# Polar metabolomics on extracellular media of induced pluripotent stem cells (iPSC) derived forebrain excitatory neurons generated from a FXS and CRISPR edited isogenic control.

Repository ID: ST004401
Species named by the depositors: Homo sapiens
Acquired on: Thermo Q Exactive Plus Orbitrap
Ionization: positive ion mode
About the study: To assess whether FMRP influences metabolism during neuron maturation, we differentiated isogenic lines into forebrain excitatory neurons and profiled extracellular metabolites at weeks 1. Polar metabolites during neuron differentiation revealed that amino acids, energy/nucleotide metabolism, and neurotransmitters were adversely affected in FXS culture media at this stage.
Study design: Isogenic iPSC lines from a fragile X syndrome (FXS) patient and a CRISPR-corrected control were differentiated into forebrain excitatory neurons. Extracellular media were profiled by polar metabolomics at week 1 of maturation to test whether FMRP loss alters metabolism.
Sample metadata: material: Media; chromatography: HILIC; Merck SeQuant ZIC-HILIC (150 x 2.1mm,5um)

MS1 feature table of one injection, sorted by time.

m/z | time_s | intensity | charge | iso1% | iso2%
111.056 | 324 | 4.9e5 | - | - | -
136.087 | 324 | 3.0e5 | - | - | -
176.066 | 324 | 2.2e5 | - | - | -
87.092 | 324 | 1.3e5 | - | - | -
230.139 | 324 | 1.2e5 | - | - | -
228.123 | 324 | 1.1e5 | - | - | -
155.118 | 324 | 1.1e5 | - | - | -
123.067 | 324 | 8.9e4 | - | - | -
179.154 | 324 | 8.9e4 | - | - | -
135.092 | 324 | 8.6e4 | - | - | -
149.071 | 324 | 6.9e4 | - | - | -
209.128 | 324 | 6.9e4 | - | - | -
180.113 | 324 | 6.1e4 | - | - | -
150.128 | 324 | 5.4e4 | - | - | -
176.093 | 324 | 5.3e4 | - | - | -
216.124 | 324 | 4.5e4 | - | - | -
172.116 | 325 | 3.9e5 | - | - | -
156.077 | 325 | 2.9e5 | - | - | -
370.233 | 325 | 2.2e5 | - | - | -
115.123 | 325 | 1.6e5 | - | - | -
132.053 | 325 | 1.2e5 | - | - | -
141.066 | 325 | 1.0e5 | - | - | -
116.107 | 325 | 9.3e4 | - | - | -
158.118 | 325 | 9.1e4 | - | - | -
236.124 | 325 | 7.2e4 | - | - | -
112.112 | 325 | 6.8e4 | - | - | -
283.070 | 326 | 5.0e5 | - | - | -
472.176 | 326 | 3.9e5 | - | - | -
554.236 | 326 | 3.7e5 | - | - | -
221.092 | 326 | 3.3e5 | - | - | -
203.081 | 326 | 2.0e5 | - | - | -
132.089 | 326 | 1.5e5 | - | - | -
86.093 | 326 | 1.1e5 | - | - | -
252.102 | 326 | 9.6e4 | - | - | -
86.090 | 326 | 8.3e4 | - | - | -
92.111 | 328 | 5.6e5 | - | - | -
86.095 | 328 | 2.8e5 | - | - | -
327.206 | 328 | 2.7e5 | - | - | -
521.169 | 328 | 2.1e5 | - | - | -
224.092 | 328 | 2.1e5 | - | - | -
